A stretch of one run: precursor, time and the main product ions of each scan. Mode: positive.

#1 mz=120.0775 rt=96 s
{"Mz": [88.5018, 88.6927, 108.5529],
 "ab": [999, 913, 457]}

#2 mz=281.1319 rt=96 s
{"Mz": [153.1292, 265.1435, 111.1198, 260.0523, 127.1421, 132.0943, 239.0095, 149.0240, 195.0240, 223.0927, 159.1080, 239.1079, 116.0693, 167.1388, 159.0729, 200.9825, 126.1331, 200.1322, 247.2363, 265.1771, 279.1190, 127.0726],
 "ab": [999, 999, 821, 821, 807, 807, 766, 753, 739, 739, 725, 725, 684, 684, 670, 657, 643, 643, 643, 643, 616, 602]}

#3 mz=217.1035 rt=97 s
{"Mz": [217.1035, 127.0256, 199.0990, 140.9811, 207.0878, 89.0638, 157.0908, 181.0921, 182.1075, 160.1203, 91.0542, 144.0834, 165.0915, 84.9593, 174.9937, 155.0690, 95.0816, 158.0791, 170.9540, 184.1036, 171.1126, 199.0733],
 "ab": [999, 411, 405, 376, 347, 335, 335, 335, 323, 317, 288, 288, 276, 264, 259, 235, 229, 223, 223, 217, 206, 159]}

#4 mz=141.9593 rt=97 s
{"Mz": [95.0855, 97.1006, 116.9706, 125.1027, 83.0180, 123.0773, 139.9843, 107.0831, 102.9940, 85.0656, 82.9401, 121.9748],
 "ab": [999, 500, 478, 435, 421, 400, 385, 364, 350, 328, 307, 293]}

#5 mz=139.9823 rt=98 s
{"Mz": [139.9805, 116.9663, 111.0423, 121.0390, 126.9584, 98.9844, 80.9425, 98.9528, 100.8704, 95.0874, 105.9566],
 "ab": [999, 210, 203, 203, 192, 189, 150, 150, 91, 59, 21]}

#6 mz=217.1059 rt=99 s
{"Mz": [217.1046, 173.0817, 184.0172, 198.0787, 172.0788, 141.0873, 158.0915, 155.0690, 127.0749, 143.9973, 176.9386, 160.0649, 113.0203, 139.0732, 174.9384, 176.9743, 111.0402, 177.0457, 181.0814, 193.9399, 194.0202],
 "ab": [999, 524, 298, 289, 276, 267, 253, 240, 230, 226, 226, 203, 199, 190, 190, 190, 172, 172, 172, 158, 145]}

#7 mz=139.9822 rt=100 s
{"Mz": [139.9812, 121.9705, 116.9676, 122.0627, 97.0673, 99.9560, 98.9592, 121.0434, 81.0714, 80.9426, 115.9687, 126.9620, 97.9597, 122.9759, 138.0155, 93.0590, 123.9479, 118.9615, 116.9921, 113.1006],
 "ab": [999, 219, 192, 170, 156, 149, 147, 143, 140, 129, 129, 127, 125, 123, 112, 100, 78, 60, 56, 42]}

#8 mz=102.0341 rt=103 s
{"Mz": [79.0191, 88.0235, 84.9620, 102.0318, 97.0262, 84.0081, 87.0398, 91.0277],
 "ab": [999, 984, 419, 353, 348, 298, 257, 182]}

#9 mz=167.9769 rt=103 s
{"Mz": [167.9805, 136.9409, 121.9694, 125.9858, 149.9689, 141.0591, 150.0987, 138.9864, 111.0067, 150.9646, 84.9612, 139.1088, 156.0658, 109.0340, 149.0386, 105.9786, 131.0840, 144.9582, 159.0328, 127.9527, 142.0477, 126.9449],
 "ab": [999, 773, 751, 729, 700, 525, 503, 481, 452, 452, 401, 401, 394, 387, 379, 372, 372, 365, 365, 350, 328, 314]}

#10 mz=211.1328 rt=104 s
{"Mz": [211.1352, 109.1025, 131.0680, 128.9463, 133.1038, 144.0473, 167.0668, 174.1032, 175.1172, 125.9858, 132.0691, 107.0831, 125.0570, 153.0883, 165.1221, 95.0448, 135.1114, 169.1263, 195.1017, 194.0922, 176.0313, 149.9769],
 "ab": [999, 592, 592, 566, 495, 495, 495, 495, 469, 460, 460, 442, 433, 424, 416, 407, 345, 310, 310, 265, 230, 186]}

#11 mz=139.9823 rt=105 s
{"Mz": [139.9831, 97.0666, 127.0524, 122.0077, 126.9643, 120.0829, 82.0246, 80.9422, 115.9707, 123.0729, 116.9619, 98.9587, 97.9625, 128.9350, 98.9824, 128.9508, 101.9896, 121.0368, 121.9748],
 "ab": [999, 501, 224, 221, 218, 194, 181, 175, 151, 148, 145, 135, 123, 111, 108, 68, 52, 52, 34]}

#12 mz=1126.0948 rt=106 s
{"Mz": [205.0982, 188.0686, 943.9745, 206.1019, 921.9991, 146.0586, 809.3317, 991.3714, 227.0770, 1018.9911, 1049.9515, 159.0925, 268.1094, 291.0414, 1067.0728, 636.1190, 203.0423, 375.1076, 608.7711, 638.9401, 892.6882, 211.0576],
 "ab": [999, 892, 731, 589, 553, 458, 375, 351, 339, 339, 339, 321, 315, 309, 268, 262, 250, 244, 244, 232, 232, 226]}

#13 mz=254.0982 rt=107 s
{"Mz": [172.0960, 254.1007, 199.0312, 124.1227, 95.0836, 114.0901, 226.1373, 177.0801, 194.0756, 195.1291, 220.2153, 111.0423, 193.0522, 122.9935, 83.0886, 144.9986, 186.1024, 180.0635, 239.1515, 237.0663, 238.0546, 101.0901],
 "ab": [999, 280, 212, 210, 188, 188, 180, 174, 161, 161, 155, 152, 152, 139, 136, 136, 136, 133, 133, 131, 131, 128]}

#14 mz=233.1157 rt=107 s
{"Mz": [157.0907, 172.0975, 162.1341, 129.0615, 146.0563, 215.0914, 87.0379, 95.0622, 217.1021, 140.9220, 229.0737, 173.0869, 143.9997, 193.0439, 145.9914, 190.9613, 190.1325, 173.1052, 174.9936, 144.9938, 211.8440, 211.9250],
 "ab": [999, 987, 888, 826, 826, 790, 740, 679, 654, 642, 642, 629, 580, 567, 555, 518, 506, 456, 456, 432, 407, 321]}

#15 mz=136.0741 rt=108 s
{"Mz": [136.0743, 97.9940, 113.0224],
 "ab": [999, 651, 614]}

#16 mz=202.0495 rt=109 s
{"Mz": [202.0479, 170.0584, 177.9913, 183.1401, 186.1214, 115.9815, 151.1479, 89.0732, 173.1052, 86.0946, 139.1130, 131.9709, 172.0892, 182.9939],
 "ab": [999, 481, 474, 474, 452, 445, 445, 416, 416, 379, 350, 233, 153, 139]}

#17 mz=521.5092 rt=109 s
{"Mz": [498.4797, 307.1169, 393.0289, 433.2982, 172.0970, 355.1990, 279.1190, 144.9938, 278.1102, 345.1286, 237.1108, 251.1152, 313.0613, 347.1815, 267.1566, 366.7683, 295.1188, 281.1321, 479.1885, 322.2560, 266.1404, 281.1788],
 "ab": [999, 716, 541, 533, 524, 500, 475, 466, 466, 391, 383, 383, 366, 366, 358, 358, 350, 341, 325, 316, 300, 300]}

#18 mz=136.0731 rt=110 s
{"Mz": [136.0724, 110.0557, 94.0608, 122.0363, 97.9861, 106.9947, 129.0480, 126.0483],
 "ab": [999, 233, 166, 159, 152, 124, 67, 60]}

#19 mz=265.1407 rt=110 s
{"Mz": [265.1408, 127.1466, 221.0481, 95.0884, 128.1102, 241.9260, 117.0652, 191.1042, 192.1142, 249.1475, 247.0489, 109.1025, 209.1184, 205.0132, 126.9494, 162.9959, 207.0621, 97.0262, 177.0749, 207.1022, 147.9799, 249.1752],
 "ab": [999, 227, 215, 194, 194, 185, 182, 180, 176, 176, 161, 141, 138, 135, 129, 126, 126, 123, 111, 111, 99, 99]}

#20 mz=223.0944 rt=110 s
{"Mz": [223.0959, 165.1197, 121.1012, 141.9575, 205.1328, 159.0554, 183.0961, 137.0991, 187.0611, 175.9760, 123.0840, 159.9680, 175.9391, 113.0266, 143.0470, 154.9824, 162.0961, 111.0842, 200.9769, 181.0868, 165.0047, 205.0957],
 "ab": [999, 447, 424, 424, 395, 389, 389, 372, 366, 360, 354, 343, 343, 331, 296, 285, 285, 267, 267, 250, 244, 244]}

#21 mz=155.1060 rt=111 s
{"Mz": [155.1094, 123.0487, 143.0090, 138.9232, 109.1035, 91.0534, 100.0475, 110.1078, 107.0811, 93.0647, 109.0652, 131.9595, 137.0955, 129.0164, 137.0666, 95.0545],
 "ab": [999, 666, 622, 596, 570, 543, 535, 535, 526, 412, 350, 342, 315, 280, 254, 193]}

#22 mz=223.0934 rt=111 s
{"Mz": [223.0958, 97.9704, 206.1277, 167.1055, 177.0373, 207.1414, 162.1241, 207.0933, 151.0771, 176.9321, 182.9697, 144.9915, 153.0506, 207.1234, 200.7797, 211.0837, 139.1107, 154.0902, 163.0747, 200.9544, 172.1127, 141.9601],
 "ab": [999, 890, 773, 523, 500, 468, 460, 429, 421, 421, 398, 390, 390, 382, 351, 343, 336, 328, 312, 312, 297, 281]}

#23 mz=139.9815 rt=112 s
{"Mz": [139.9812, 97.0614, 125.9635, 111.0486, 121.9780, 126.9615, 113.9628, 122.9737, 98.9550, 84.9584, 116.9678, 121.0435, 120.9451, 123.0553, 81.9491, 93.0360],
 "ab": [999, 226, 221, 192, 189, 169, 153, 140, 138, 127, 125, 119, 117, 106, 88, 83]}

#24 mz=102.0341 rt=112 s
{"Mz": [88.0210, 79.0176, 91.0220, 82.0175, 97.0281],
 "ab": [999, 710, 593, 554, 382]}

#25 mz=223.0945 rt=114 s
{"Mz": [223.0917, 214.0546, 163.0721, 190.0284, 143.1017, 137.0944, 201.1375, 142.0382, 80.9533, 136.0744, 182.9831, 200.9994, 205.0871, 171.1074, 207.1354, 195.1156, 181.0840, 205.1213, 113.9627, 147.1202, 99.0457, 195.0295],
 "ab": [999, 238, 226, 220, 196, 193, 190, 184, 181, 169, 166, 163, 163, 160, 160, 157, 154, 154, 148, 142, 139, 139]}

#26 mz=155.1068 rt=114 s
{"Mz": [155.1086, 83.0488, 127.1136, 88.0218, 110.0703, 147.9847, 93.0704, 137.0957, 128.0179, 109.1004, 111.0800, 95.0700],
 "ab": [999, 420, 371, 349, 349, 339, 295, 295, 279, 268, 191, 136]}

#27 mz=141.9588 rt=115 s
{"Mz": [83.0211, 127.9594, 123.9722, 97.9743, 97.1045, 125.0963, 139.9820, 125.0625, 82.0244, 110.9731, 131.9709, 97.0634, 83.0542],
 "ab": [999, 666, 547, 531, 523, 460, 436, 420, 373, 373, 301, 277, 238]}

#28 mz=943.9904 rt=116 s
{"Mz": [943.9888, 408.6632, 572.6949, 129.1090, 797.9590, 737.9297, 802.4300, 251.1216, 471.1023, 814.5497, 828.1901, 165.0916, 501.9481, 844.9114, 689.3832, 691.1069, 677.5435, 120.0830, 380.7778, 618.9282, 365.1066, 701.8521],
 "ab": [999, 154, 146, 132, 123, 119, 117, 115, 115, 115, 109, 105, 105, 99, 97, 97, 95, 92, 92, 92, 88, 88]}

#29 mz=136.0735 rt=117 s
{"Mz": [136.0711, 118.0525, 106.9947, 119.0504, 95.0662, 117.0115],
 "ab": [999, 864, 531, 459, 315, 252]}

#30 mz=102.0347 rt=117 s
{"Mz": [88.0234, 79.0190, 97.0282, 100.1091, 82.0643],
 "ab": [999, 438, 150, 60, 44]}

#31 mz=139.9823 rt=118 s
{"Mz": [139.9835, 116.9644, 98.9557, 80.9475, 89.0188, 96.0826, 120.9782, 84.9583, 121.0478, 126.0238, 97.0614, 121.9704, 99.9262],
 "ab": [999, 379, 375, 293, 269, 232, 225, 205, 188, 184, 140, 116, 72]}

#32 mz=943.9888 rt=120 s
{"Mz": [943.9906, 931.7279, 858.0855, 611.9687, 852.3472, 590.9551, 273.0738, 297.9294, 526.2108, 940.9504, 515.9860, 722.9973, 929.0718, 637.5390, 755.5746, 364.1079, 782.2335, 405.8866, 780.4218, 704.9520, 322.0133, 565.9492],
 "ab": [999, 209, 171, 146, 146, 135, 132, 129, 127, 124, 121, 116, 116, 113, 113, 110, 110, 107, 102, 99, 96, 94]}

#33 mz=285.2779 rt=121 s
{"Mz": [285.2759, 215.2052, 101.0582, 225.1112, 215.0565, 131.1082, 210.1057, 173.0974, 95.0817, 241.9446, 93.0743, 224.0882, 103.0797, 227.1220, 155.1458, 196.9193, 127.1153, 191.1345, 175.1568, 89.0488, 173.1498, 192.0564],
 "ab": [999, 444, 401, 285, 278, 270, 266, 262, 255, 255, 247, 247, 239, 239, 224, 224, 220, 220, 216, 212, 208, 208]}

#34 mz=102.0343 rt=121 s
{"Mz": [79.0171, 88.0227, 84.9605, 93.8970, 97.0262],
 "ab": [999, 854, 592, 456, 446]}

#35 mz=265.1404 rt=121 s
{"Mz": [265.1408, 85.1032, 213.1453, 221.0393, 207.1020, 81.0732, 195.1407, 83.0850, 113.0964, 235.0977, 80.9497, 181.0199, 263.1296, 93.0715, 95.0836, 261.1886, 223.1350, 109.0984, 148.0186, 167.1055, 207.1423, 223.0896],
 "ab": [999, 386, 351, 341, 336, 331, 326, 317, 311, 292, 287, 282, 277, 267, 262, 242, 237, 228, 223, 223, 223, 218]}

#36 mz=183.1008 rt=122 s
{"Mz": [183.0979, 141.9588, 97.9688, 165.0883, 113.9631, 125.0570, 159.9663, 137.1006, 90.9461, 107.0499, 140.0385, 141.0873, 97.0673, 173.9769, 99.0458, 143.9949, 179.0459, 123.0437, 161.9671, 160.9667, 85.0628, 112.9717],
 "ab": [999, 924, 835, 601, 522, 472, 447, 437, 363, 363, 353, 348, 298, 288, 283, 283, 283, 278, 273, 268, 259, 253]}

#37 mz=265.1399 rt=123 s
{"Mz": [265.1404, 81.0722, 97.1019, 109.1088, 249.1502, 247.1256, 207.0963, 225.2235, 258.1483, 83.0856, 178.0312, 99.0834, 145.1016, 241.0549, 137.1364, 244.1685, 141.0953, 255.1512, 209.0235, 144.9914, 207.0593, 123.1192],
 "ab": [999, 78, 76, 75, 62, 53, 47, 46, 46, 46, 44, 44, 42, 42, 39, 39, 38, 38, 37, 36, 36, 35]}

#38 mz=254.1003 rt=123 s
{"Mz": [195.0629, 139.1506, 186.1151, 195.1018, 149.0605, 179.1098, 232.1532, 210.0019, 237.2210, 172.0939, 147.1105, 218.1609, 125.1348, 175.0910, 85.1013, 209.1529, 183.0638, 191.1097, 201.1375, 239.0926, 161.0045, 195.0296],
 "ab": [999, 704, 669, 669, 651, 633, 589, 553, 553, 544, 517, 509, 500, 473, 464, 464, 455, 428, 428, 410, 375, 348]}

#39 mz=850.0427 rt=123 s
{"Mz": [807.9932, 809.0033, 563.9707, 850.0543, 675.9812, 451.9519, 701.0516, 512.0108, 385.9353, 591.1583, 523.9441, 287.9667, 694.0029, 319.9476, 358.1728, 531.9087, 707.0812, 246.9957, 736.0135, 655.9702, 533.8637, 591.2018],
 "ab": [999, 462, 336, 311, 246, 201, 199, 193, 187, 162, 160, 157, 157, 151, 148, 148, 148, 145, 145, 143, 140, 140]}

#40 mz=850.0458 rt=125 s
{"Mz": [807.9945, 850.0481, 245.9376, 675.9758, 808.9910, 695.9757, 676.9741, 329.9785, 704.6883, 227.0112, 603.2458, 493.0659, 536.5496, 249.8974, 266.9194, 337.9421, 439.9949, 254.9258, 404.9820, 810.1183, 655.9598, 269.1359],
 "ab": [999, 720, 546, 404, 327, 289, 223, 212, 202, 198, 198, 191, 185, 178, 178, 167, 167, 164, 164, 164, 160, 157]}

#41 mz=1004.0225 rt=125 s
{"Mz": [943.9872, 806.0549, 648.0028, 326.0286, 354.8693, 483.8739, 130.0889, 172.1310, 323.0774, 792.9235, 830.1075, 423.0059, 747.1770, 542.7660, 814.4302, 457.9351, 544.9962, 943.8068, 942.6956, 944.9793, 168.0422, 782.0334],
 "ab": [999, 216, 189, 177, 171, 171, 168, 165, 165, 163, 157, 154, 154, 151, 148, 145, 145, 142, 133, 133, 127, 127]}

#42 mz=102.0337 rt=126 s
{"Mz": [79.0183, 100.0301, 88.0225, 97.0272, 79.0860, 91.0281, 93.0187, 78.9676, 91.9881],
 "ab": [999, 534, 441, 238, 172, 158, 96, 79, 55]}

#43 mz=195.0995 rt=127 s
{"Mz": [195.1014, 136.0740, 180.0422, 137.0852, 151.0990, 178.0524, 171.9641, 179.0220, 168.0989, 170.9560, 138.0645, 182.1156, 171.0112, 132.0783, 185.9289, 122.0583, 157.1008, 133.0832, 149.9697, 137.9711, 109.0319, 152.9645],
 "ab": [999, 598, 520, 467, 449, 443, 413, 401, 377, 377, 371, 371, 365, 341, 329, 293, 287, 269, 251, 227, 221, 215]}

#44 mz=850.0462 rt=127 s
{"Mz": [807.9965, 850.0380, 808.9890, 563.9959, 675.9730, 330.7952, 449.9550, 340.9274, 580.1935, 668.0909, 524.4930, 561.9558, 552.9756, 451.9477, 488.0463, 707.0283, 658.0265, 317.9302, 521.0021, 627.0561, 659.1744, 227.1281],
 "ab": [999, 593, 388, 247, 214, 211, 193, 190, 180, 175, 169, 169, 165, 160, 160, 156, 153, 147, 147, 135, 135, 132]}

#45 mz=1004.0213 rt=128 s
{"Mz": [943.9855, 944.9815, 725.0946, 510.5184, 157.0798, 501.5383, 681.3782, 967.0414, 856.1826, 573.0041, 640.5848, 944.2041, 735.9704, 387.9689, 873.3942, 864.6325, 279.1357, 947.0315, 625.0564, 538.8224, 790.9711, 631.0551],
 "ab": [999, 461, 349, 330, 315, 296, 291, 286, 267, 262, 262, 252, 247, 242, 233, 228, 223, 223, 218, 209, 209, 199]}

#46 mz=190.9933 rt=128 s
{"Mz": [167.9791, 139.9821, 130.0840, 149.9661, 125.9881, 121.9758, 181.9895, 166.9811, 105.9792, 173.1105, 168.9735, 107.9551, 163.0264, 109.0278, 174.1033, 131.0681, 126.9472, 122.9428, 136.9572, 146.0467, 149.0726, 122.9693],
 "ab": [999, 493, 436, 419, 358, 353, 314, 310, 292, 279, 270, 266, 266, 249, 240, 236, 231, 222, 222, 218, 218, 214]}

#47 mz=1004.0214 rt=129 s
{"Mz": [943.9946, 485.4893, 944.9979, 425.9307, 356.3129, 720.9199, 712.8130, 266.0109, 320.1505, 846.6519, 681.9131, 453.9619, 944.2778, 407.7435, 749.1406, 584.7375, 946.9861, 360.8077, 944.6077, 994.6614, 890.0300, 528.9556],
 "ab": [999, 475, 427, 358, 294, 272, 267, 256, 256, 251, 235, 224, 219, 214, 214, 208, 208, 198, 192, 192, 182, 176]}

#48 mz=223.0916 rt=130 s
{"Mz": [223.0937, 210.1604, 163.0441, 95.0874, 159.9694, 165.0915, 121.0981, 183.9822, 206.0848, 149.0969, 133.0878, 195.1239, 123.1192, 141.9551, 102.9698, 182.9858, 121.0631, 190.9998, 205.1185, 183.2279, 172.1101, 194.2307],
 "ab": [999, 443, 363, 349, 320, 302, 264, 264, 259, 245, 236, 231, 226, 226, 179, 165, 155, 155, 151, 104, 80, 52]}

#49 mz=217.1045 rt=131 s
{"Mz": [183.1042, 217.1010, 199.0873, 125.9813, 163.0390, 186.9360, 158.0798, 184.0766, 137.1317, 194.9490, 172.0970, 100.9902, 147.0792, 174.9805, 199.1097, 144.0806, 111.0800, 141.0897, 144.9819, 157.8866, 200.1350, 145.0824],
 "ab": [999, 891, 452, 412, 412, 385, 378, 378, 371, 358, 344, 331, 324, 297, 297, 283, 263, 263, 243, 243, 236, 182]}

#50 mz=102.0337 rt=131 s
{"Mz": [79.0183, 84.9601, 91.0238, 84.0409, 88.0199],
 "ab": [999, 194, 175, 172, 52]}

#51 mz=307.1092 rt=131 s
{"Mz": [307.1107, 220.0698, 238.0781, 239.0793, 289.0911, 305.1691, 230.9370, 269.0771, 123.0795, 129.0750, 227.1369, 265.0183, 190.9860, 121.0434, 265.1650, 277.0204, 263.1133, 185.0272, 250.1520, 258.9218, 261.2173, 289.1418],
 "ab": [999, 938, 613, 519, 438, 377, 349, 325, 320, 316, 306, 306, 292, 283, 278, 259, 250, 245, 245, 240, 236, 236]}

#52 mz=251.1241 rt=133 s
{"Mz": [251.1266, 117.0953, 186.9822, 191.0205, 107.0934, 205.1014, 159.1206, 219.0103, 217.1402, 193.0532, 127.0435, 241.1272, 185.0111, 188.9720, 117.0674, 232.9293, 209.0810, 233.1448, 86.0964, 211.9771, 83.0216, 91.0618],
 "ab": [999, 677, 567, 525, 500, 474, 466, 440, 432, 423, 415, 415, 407, 398, 381, 381, 372, 356, 347, 347, 296, 296]}

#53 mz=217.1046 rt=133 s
{"Mz": [144.0798, 217.1064, 193.0108, 145.0838, 97.1026, 86.0650, 158.0791, 183.0988, 199.1126, 151.9408, 88.0722, 193.0964, 127.9707, 174.9884, 176.9981, 173.0869, 133.9285, 86.0983, 155.0715, 201.1798, 172.0892, 123.1170],
 "ab": [999, 906, 401, 343, 313, 299, 289, 284, 279, 269, 264, 250, 240, 235, 225, 220, 215, 206, 206, 201, 191, 162]}

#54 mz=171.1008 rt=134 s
{"Mz": [143.9925, 130.9679, 131.9389, 151.0697, 84.9583, 113.0224, 143.1112, 85.0683, 160.0549, 153.0912, 166.9847, 132.0029, 96.9400],
 "ab": [999, 766, 723, 712, 606, 606, 606, 585, 574, 564, 564, 500, 468]}

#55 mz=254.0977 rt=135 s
{"Mz": [254.1010, 172.0999, 125.0637, 193.0472, 219.1634, 238.1590, 95.0487, 133.1039, 217.0787, 237.1108, 159.0830, 173.1105, 215.0798, 209.1126, 167.1414, 212.1451, 235.2166, 173.0006, 185.0895, 237.0006, 239.1444, 171.1204],
 "ab": [999, 448, 256, 231, 228, 220, 213, 213, 203, 203, 199, 199, 195, 192, 185, 185, 185, 178, 178, 178, 178, 174]}

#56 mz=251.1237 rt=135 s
{"Mz": [251.1234, 109.0672, 235.0520, 209.0810, 240.9097, 233.1319, 136.1069, 168.9764, 191.0218, 169.1264, 192.0371, 193.0535, 173.1314, 105.0704, 141.0873, 233.0689, 170.1155, 131.0817, 208.1048, 169.1522, 136.1278],
 "ab": [999, 292, 288, 260, 256, 244, 240, 236, 224, 216, 212, 212, 204, 200, 188, 188, 160, 128, 76, 68, 64]}

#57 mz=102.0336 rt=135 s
{"Mz": [79.0180, 88.0252, 91.0271, 95.0293, 89.9855, 91.9518],
 "ab": [999, 903, 377, 319, 128, 112]}

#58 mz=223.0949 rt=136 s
{"Mz": [223.0967, 121.1047, 168.0834, 110.9794, 192.0921, 208.0416, 213.9034, 165.0889, 205.1270, 149.0556, 141.9600, 162.1087, 193.0411, 145.1111, 133.9262, 164.0903, 161.1331, 180.1062, 187.0284, 131.9320, 125.0925, 202.1029],
 "ab": [999, 492, 404, 399, 320, 305, 305, 295, 295, 290, 280, 280, 280, 276, 271, 261, 241, 241, 236, 226, 217, 217]}

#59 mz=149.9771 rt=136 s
{"Mz": [149.9781, 88.0778, 122.1395, 105.0316, 88.0143, 112.9716, 139.9843, 115.9879, 132.0462, 82.0246],
 "ab": [999, 761, 676, 580, 571, 561, 485, 457, 457, 295]}

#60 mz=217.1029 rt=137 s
{"Mz": [144.0800, 173.1104, 187.0772, 172.0937, 183.0998, 196.0497, 195.0461, 188.9855, 173.0818, 201.1176, 102.0097, 194.0312, 144.9794, 99.0457, 111.0506, 199.1322, 194.9406, 201.1656, 116.0692, 155.0714, 145.0871, 95.0525],
 "ab": [999, 530, 515, 484, 484, 469, 446, 438, 430, 430, 407, 407, 392, 384, 384, 369, 361, 361, 353, 353, 346, 338]}

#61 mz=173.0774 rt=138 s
{"Mz": [173.0783, 137.0936, 130.0979, 155.1049, 128.1100, 127.1129, 114.0889, 113.0984, 87.0471, 150.9132, 93.0723, 132.0028, 121.0608, 157.0832, 109.1004, 95.0854, 131.9274, 127.0770],
 "ab": [999, 455, 339, 325, 307, 270, 265, 256, 246, 242, 228, 223, 205, 205, 200, 172, 149, 116]}

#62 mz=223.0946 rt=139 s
{"Mz": [223.0919, 182.9803, 113.0625, 91.0048, 204.9333, 207.1400, 221.0361, 163.0846, 211.0228, 113.0963, 125.0925, 133.1060, 147.0453, 174.0533, 162.0302, 107.0810, 141.9623, 207.0918, 159.9654, 144.9147],
 "ab": [999, 472, 424, 406, 406, 400, 400, 394, 388, 369, 357, 351, 351, 339, 297, 279, 279, 236, 200, 139]}

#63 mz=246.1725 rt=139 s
{"Mz": [187.1036, 172.0943, 228.1717, 93.0685, 199.0675, 177.9382, 222.9882, 217.0756, 204.9276, 127.1119, 178.9979, 185.0271, 229.1062, 86.0982, 209.1527, 229.1367, 117.0866, 153.0898, 211.0950, 227.0619, 165.0888, 230.0796],
 "ab": [999, 906, 684, 675, 629, 592, 574, 564, 518, 490, 490, 490, 490, 481, 481, 472, 453, 453, 444, 416, 407, 398]}

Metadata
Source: Homo sapiens
Mass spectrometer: maXis
Preparation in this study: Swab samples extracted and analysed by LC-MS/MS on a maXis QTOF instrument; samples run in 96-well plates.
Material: skin of right hand
Project: Amazon skin and environmental samples
Keywords: Amazon, skin, environment
Accession: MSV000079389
